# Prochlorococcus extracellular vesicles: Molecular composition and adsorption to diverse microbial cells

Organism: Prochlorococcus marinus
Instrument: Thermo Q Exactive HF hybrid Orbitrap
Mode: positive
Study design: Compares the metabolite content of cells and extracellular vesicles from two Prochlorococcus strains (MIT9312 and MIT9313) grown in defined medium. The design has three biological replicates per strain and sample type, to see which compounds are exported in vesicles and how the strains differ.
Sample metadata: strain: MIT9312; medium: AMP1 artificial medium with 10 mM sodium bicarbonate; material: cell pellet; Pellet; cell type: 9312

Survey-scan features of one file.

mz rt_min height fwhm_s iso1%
327.201 2.45 2.1e6 6 15
242.284 2.45 2.0e6 51 17
290.232 2.45 7.4e5 9 16
192.159 2.48 1.1e7 7 10
300.202 2.48 1.0e7 6 13
283.175 2.48 6.0e6 6 13
209.138 2.48 8.9e5 6 12
219.059 2.48 7.8e5 9 12
174.149 2.48 7.6e5 8 -
305.157 2.50 5.3e6 7 12
144.982 2.52 1.6e6 390 -
207.059 2.52 8.1e5 7 -
302.196 2.53 2.4e7 7 17
239.149 2.55 1.8e7 6 11
209.074 2.55 1.3e7 7 11
256.175 2.55 7.1e6 6 10
221.074 2.56 1.1e7 8 12
261.131 2.56 9.4e6 6 11
147.092 2.56 1.0e6 7 -
195.059 2.56 9.3e5 5 9
146.980 2.56 7.7e5 355 -
277.105 2.56 7.5e5 6 -
246.206 2.58 3.0e7 7 14
114.092 2.58 2.7e6 7 7
217.105 2.59 1.7e7 5 8
213.033 2.59 2.5e6 5 9
321.131 2.59 2.1e6 6 20
177.112 2.59 1.2e6 5 -
233.078 2.59 8.1e5 5 -
195.123 2.61 6.1e7 5 9
212.149 2.61 6.7e6 5 9
130.086 2.61 1.5e6 11 -
89.060 2.61 7.5e5 6 -
133.076 2.62 6.2e8 7 9
202.180 2.62 4.2e8 7 12
102.092 2.62 4.9e6 10 -
134.073 2.62 4.6e6 5 9
118.053 2.62 1.8e6 6 5
245.150 2.62 1.1e6 5 -
244.263 2.62 1.1e6 7 13
118.065 2.62 1.0e6 9 -
402.212 2.62 9.7e5 4 -
131.060 2.62 8.4e5 10 -
460.276 2.62 7.8e5 3 -
515.126 2.62 7.8e5 4 -
183.113 2.62 6.7e5 15 -
203.139 2.62 6.5e5 4 -
165.048 2.64 4.8e7 11 8
132.102 2.64 1.1e7 6 8
391.011 2.64 2.9e6 15 -
190.107 2.64 8.2e5 15 -
327.073 2.66 3.6e7 12 17
151.096 2.66 6.1e6 10 7
173.078 2.66 3.2e6 18 -
168.123 2.66 2.1e6 13 10
393.008 2.66 1.7e6 15 17
164.040 2.66 9.1e5 13 -
171.113 2.67 6.8e6 463 -
222.069 2.67 1.3e6 16 -
127.087 2.67 9.1e5 19 -
359.045 2.67 8.1e5 7 -
234.077 2.70 2.8e6 57 8
181.043 2.72 4.2e6 18 8
525.048 2.72 2.5e6 12 16
267.996 2.72 1.4e6 17 9
388.018 2.72 1.3e6 19 9
204.059 2.73 7.8e5 19 -
225.207 2.73 7.6e5 139 16
141.113 2.75 7.7e7 308 7
83.061 2.75 8.4e6 176 6
182.140 2.75 1.4e6 45 10
119.082 2.75 1.2e6 9 -
142.111 2.75 1.1e6 307 -
391.094 2.75 7.7e5 190 -
149.071 2.79 1.8e6 19 9
148.087 2.79 1.0e6 22 10
180.059 2.79 9.3e5 19 -
200.165 3.00 1.2e6 31 14
298.097 3.16 2.1e6 35 11
158.154 3.17 4.3e6 32 10
123.055 3.25 1.6e6 15 6
144.927 3.49 6.5e5 67 -
128.954 3.51 3.5e6 67 -
171.149 3.51 2.4e6 20 9
140.082 3.92 1.5e6 29 6
222.099 4.24 6.4e6 18 9
244.081 4.24 2.4e6 18 9
150.112 4.30 9.6e5 9 6
88.076 4.56 1.1e6 256 5
144.138 4.68 6.6e5 13 11
273.094 4.92 1.1e6 123 -
268.104 5.25 8.3e6 23 10
181.097 5.26 1.6e6 27 -
119.082 5.39 7.9e5 16 -
136.062 5.42 4.0e7 17 6
137.059 5.47 7.8e5 17 -
202.180 5.55 2.1e6 26 13
196.083 6.01 7.0e6 19 7
185.165 6.23 1.0e6 27 11
353.936 6.23 6.7e5 173 -
